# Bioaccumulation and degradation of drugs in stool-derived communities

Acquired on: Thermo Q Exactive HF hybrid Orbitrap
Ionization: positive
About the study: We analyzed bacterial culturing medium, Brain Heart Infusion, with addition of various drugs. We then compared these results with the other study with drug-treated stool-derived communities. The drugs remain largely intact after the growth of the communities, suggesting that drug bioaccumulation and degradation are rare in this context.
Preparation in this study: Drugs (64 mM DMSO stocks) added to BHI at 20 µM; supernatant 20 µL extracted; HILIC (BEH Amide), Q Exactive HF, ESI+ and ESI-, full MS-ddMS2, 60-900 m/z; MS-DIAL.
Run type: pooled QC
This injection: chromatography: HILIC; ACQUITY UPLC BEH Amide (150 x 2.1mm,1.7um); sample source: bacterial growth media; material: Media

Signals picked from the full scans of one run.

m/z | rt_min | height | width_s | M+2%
159.092 | 1.32 | 4.9e5 | 7 | -
218.904 | 1.32 | 4.4e5 | 5 | -
286.176 | 1.32 | 3.7e5 | 14 | -
364.185 | 1.32 | 3.3e5 | 11 | -
251.103 | 1.34 | 7.8e5 | 7 | -
216.906 | 1.34 | 3.6e5 | 8 | -
259.189 | 1.34 | 4.0e6 | 7 | -
316.187 | 1.34 | 1.2e6 | 16 | -
212.092 | 1.34 | 5.1e5 | 9 | -
127.123 | 1.35 | 1.9e6 | 7 | -
125.107 | 1.35 | 6.9e5 | 8 | -
201.102 | 1.36 | 1.8e6 | 8 | -
180.088 | 1.36 | 5.2e5 | 7 | -
273.160 | 1.36 | 4.1e5 | 17 | -
288.196 | 1.36 | 3.5e5 | 6 | -
72.081 | 1.36 | 1.8e6 | 63 | -
201.123 | 1.36 | 1.3e6 | 9 | -
136.062 | 1.36 | 8.0e5 | 7 | -
397.244 | 1.36 | 7.6e5 | 7 | -
169.134 | 1.36 | 6.3e5 | 8 | -
161.092 | 1.37 | 2.7e6 | 5 | -
322.048 | 1.37 | 1.8e6 | 5 | -
190.107 | 1.37 | 1.4e6 | 9 | -
197.092 | 1.37 | 1.0e6 | 7 | -
507.117 | 1.37 | 8.3e5 | 3 | -
172.097 | 1.37 | 5.4e5 | 18 | -
255.134 | 1.37 | 4.7e5 | 8 | -
293.140 | 1.38 | 1.2e6 | 7 | -
115.087 | 1.38 | 6.5e5 | 5 | -
249.084 | 1.38 | 5.1e5 | 5 | -
253.191 | 1.38 | 3.8e5 | 13 | -
143.082 | 1.38 | 3.6e5 | 9 | -
252.109 | 1.38 | 4.4e6 | 7 | -
125.071 | 1.38 | 3.3e6 | 3 | -
257.113 | 1.38 | 4.8e5 | 7 | -
184.097 | 1.39 | 6.1e5 | 10 | -
449.237 | 1.39 | 5.8e5 | 9 | -
306.160 | 1.39 | 3.6e5 | 5 | -
390.202 | 1.40 | 4.1e5 | 7 | -
492.118 | 1.40 | 9.1e5 | 5 | -
235.088 | 1.40 | 4.5e5 | 7 | -
263.150 | 1.41 | 4.6e5 | 11 | -
74.097 | 1.42 | 4.5e6 | 10 | -
316.129 | 1.42 | 1.5e6 | 6 | -
246.112 | 1.42 | 1.1e6 | 9 | -
435.221 | 1.42 | 9.2e5 | 8 | -
384.347 | 1.42 | 6.5e5 | 44 | -
127.061 | 1.42 | 6.2e5 | 2 | -
222.087 | 1.42 | 4.5e5 | 7 | -
212.115 | 1.42 | 3.7e5 | 2 | -
445.180 | 1.42 | 3.7e5 | 5 | -
430.266 | 1.42 | 5.3e5 | 11 | -
232.119 | 1.42 | 3.7e5 | 17 | -
107.086 | 1.42 | 3.6e5 | 5 | -
163.148 | 1.43 | 2.9e6 | 7 | -
413.239 | 1.43 | 1.6e6 | 11 | -
299.032 | 1.43 | 5.6e5 | 7 | -
250.059 | 1.43 | 3.7e5 | 5 | -
126.074 | 1.43 | 3.4e5 | 22 | -
215.102 | 1.44 | 1.4e6 | 15 | -
312.028 | 1.44 | 1.3e6 | 7 | -
193.134 | 1.44 | 8.1e5 | 9 | -
142.097 | 1.44 | 7.8e5 | 7 | -
234.085 | 1.44 | 3.8e6 | 7 | -
213.100 | 1.44 | 6.6e5 | 7 | -
72.543 | 1.44 | 4.0e5 | 7 | -
477.118 | 1.44 | 3.4e5 | 4 | -
195.076 | 1.45 | 4.3e6 | 8 | -
60.045 | 1.45 | 3.1e6 | 5 | -
127.062 | 1.45 | 7.6e5 | 5 | -
128.045 | 1.45 | 3.9e5 | 4 | -
353.054 | 1.45 | 3.5e5 | 6 | -
128.082 | 1.46 | 2.5e6 | 7 | -
240.084 | 1.46 | 3.9e5 | 5 | -
218.102 | 1.47 | 3.7e6 | 5 | -
248.103 | 1.47 | 1.0e6 | 8 | -
307.150 | 1.47 | 4.9e5 | 10 | -
74.097 | 1.47 | 4.5e6 | 5 | -
200.092 | 1.47 | 1.1e6 | 12 | -
110.035 | 1.47 | 9.1e5 | 6 | -
186.076 | 1.47 | 6.2e5 | 11 | -
395.160 | 1.47 | 5.1e5 | 5 | -
225.160 | 1.48 | 1.3e6 | 7 | -
206.046 | 1.49 | 1.3e6 | 7 | -
312.134 | 1.50 | 1.9e6 | 9 | -
181.061 | 1.51 | 1.1e6 | 6 | -
127.039 | 1.51 | 1.1e6 | 8 | -
198.087 | 1.51 | 6.8e5 | 6 | -
183.076 | 1.51 | 4.6e5 | 7 | -
222.020 | 1.51 | 4.2e5 | 7 | -
267.145 | 1.52 | 2.7e6 | 8 | -
290.154 | 1.52 | 1.6e6 | 7 | -
178.097 | 1.52 | 1.2e6 | 9 | -
142.123 | 1.52 | 1.1e6 | 9 | -
218.085 | 1.52 | 9.3e5 | 7 | -
229.122 | 1.52 | 7.5e5 | 5 | -
312.192 | 1.52 | 7.3e5 | 17 | -
572.308 | 1.52 | 7.2e5 | 10 | -
150.091 | 1.52 | 6.5e5 | 15 | -
158.154 | 1.52 | 6.0e5 | 49 | -
218.154 | 1.52 | 4.9e5 | 61 | -
287.164 | 1.52 | 4.8e5 | 6 | -
338.342 | 1.52 | 4.7e5 | 43 | -
537.535 | 1.52 | 4.7e5 | 6 | -
558.292 | 1.52 | 3.6e5 | 7 | -
154.050 | 1.53 | 3.5e5 | 5 | -
105.070 | 1.53 | 3.9e6 | 2 | -
60.045 | 1.53 | 3.0e6 | 2 | -
154.086 | 1.53 | 2.5e6 | 8 | -
61.040 | 1.53 | 1.8e6 | 19 | -
118.123 | 1.53 | 1.6e6 | 6 | -
104.107 | 1.54 | 3.5e6 | 7 | -
130.086 | 1.54 | 3.1e6 | 9 | -
191.049 | 1.54 | 2.7e6 | 5 | -
181.097 | 1.54 | 1.2e6 | 7 | -
332.200 | 1.54 | 8.1e5 | 4 | -
267.077 | 1.54 | 6.7e5 | 9 | -
134.096 | 1.54 | 4.9e5 | 6 | -
71.086 | 1.54 | 3.7e5 | 8 | -
565.567 | 1.54 | 3.7e5 | 53 | -
74.035 | 1.54 | 3.6e5 | 6 | -
174.076 | 1.54 | 3.3e5 | 6 | -
61.273 | 1.54 | 3.3e5 | 7 | -
230.048 | 1.55 | 1.4e6 | 5 | -
426.191 | 1.55 | 6.5e5 | 4 | -
224.996 | 1.55 | 6.0e5 | 7 | -
145.076 | 1.55 | 1.3e6 | 5 | -
154.098 | 1.56 | 1.5e6 | 6 | -
225.123 | 1.56 | 7.3e5 | 10 | -
273.124 | 1.56 | 3.7e5 | 5 | -
433.175 | 1.56 | 3.6e5 | 3 | -
94.065 | 1.57 | 3.0e6 | 2 | -
366.185 | 1.57 | 5.1e5 | 3 | -
248.113 | 1.57 | 4.8e5 | 10 | -
204.087 | 1.57 | 4.5e5 | 7 | -
250.129 | 1.57 | 3.3e5 | 7 | -
74.097 | 1.58 | 4.5e6 | 6 | -
121.076 | 1.58 | 1.8e6 | 4 | -
237.160 | 1.58 | 1.4e6 | 6 | -
98.097 | 1.58 | 1.3e6 | 6 | -
101.108 | 1.58 | 1.0e6 | 6 | -
130.123 | 1.58 | 8.7e5 | 6 | -
144.102 | 1.58 | 8.1e5 | 10 | -
215.995 | 1.58 | 5.6e5 | 4 | -
345.213 | 1.58 | 4.3e5 | 6 | -
192.150 | 1.58 | 3.6e5 | 5 | -
138.103 | 1.58 | 3.3e5 | 4 | -
148.097 | 1.59 | 2.9e6 | 9 | -
319.118 | 1.59 | 2.3e6 | 3 | -
417.096 | 1.59 | 7.9e5 | 4 | -
259.144 | 1.59 | 6.5e5 | 11 | 84
185.092 | 1.59 | 5.5e5 | 7 | -
88.076 | 1.59 | 5.2e5 | 19 | -
265.118 | 1.59 | 4.6e5 | 9 | -
380.150 | 1.60 | 8.7e5 | 3 | -
373.244 | 1.60 | 4.9e5 | 5 | -
201.087 | 1.60 | 3.3e5 | 6 | -
361.173 | 1.60 | 3.3e5 | 3 | -
570.314 | 1.61 | 1.1e6 | 5 | -
211.108 | 1.62 | 1.4e6 | 4 | -
623.340 | 1.62 | 7.3e5 | 6 | -
539.180 | 1.62 | 7.2e5 | 4 | -
236.164 | 1.62 | 3.6e5 | 4 | -
60.045 | 1.62 | 3.7e6 | 4 | -
141.102 | 1.62 | 2.9e6 | 6 | -
140.082 | 1.62 | 2.1e6 | 4 | -
338.080 | 1.62 | 1.7e6 | 5 | -
463.241 | 1.62 | 1.6e6 | 4 | -
195.149 | 1.62 | 1.5e6 | 7 | -
329.190 | 1.62 | 1.4e6 | 7 | -
165.102 | 1.62 | 1.3e6 | 7 | -
343.059 | 1.62 | 1.1e6 | 4 | -
209.128 | 1.62 | 1.0e6 | 6 | -
232.144 | 1.62 | 9.8e5 | 6 | -
271.166 | 1.62 | 7.8e5 | 11 | -
374.174 | 1.62 | 7.7e5 | 5 | -
257.128 | 1.62 | 7.6e5 | 8 | -
228.134 | 1.62 | 6.4e5 | 7 | -
364.223 | 1.62 | 6.4e5 | 3 | -
230.140 | 1.62 | 6.2e5 | 27 | -
439.255 | 1.62 | 5.4e5 | 8 | -
288.192 | 1.62 | 5.2e5 | 5 | -
379.106 | 1.62 | 5.0e5 | 4 | -
287.070 | 1.62 | 4.7e5 | 4 | -
117.066 | 1.62 | 4.4e5 | 5 | -
199.144 | 1.62 | 4.2e5 | 4 | -
84.302 | 1.62 | 3.3e5 | 4 | -
277.013 | 1.63 | 1.1e6 | 5 | -
507.243 | 1.63 | 7.0e5 | 4 | -
360.213 | 1.63 | 5.6e5 | 9 | -
60.783 | 1.63 | 4.8e5 | 6 | -
79.024 | 1.63 | 4.8e5 | 2 | -
432.108 | 1.63 | 3.9e5 | 3 | -
60.784 | 1.63 | 3.6e5 | 6 | -
284.161 | 1.64 | 7.5e5 | 4 | -
384.085 | 1.64 | 6.7e5 | 6 | -
103.055 | 1.64 | 4.7e5 | 5 | -
538.323 | 1.64 | 4.0e5 | 5 | -
195.113 | 1.64 | 1.8e6 | 4 | -
212.128 | 1.64 | 1.1e6 | 8 | -
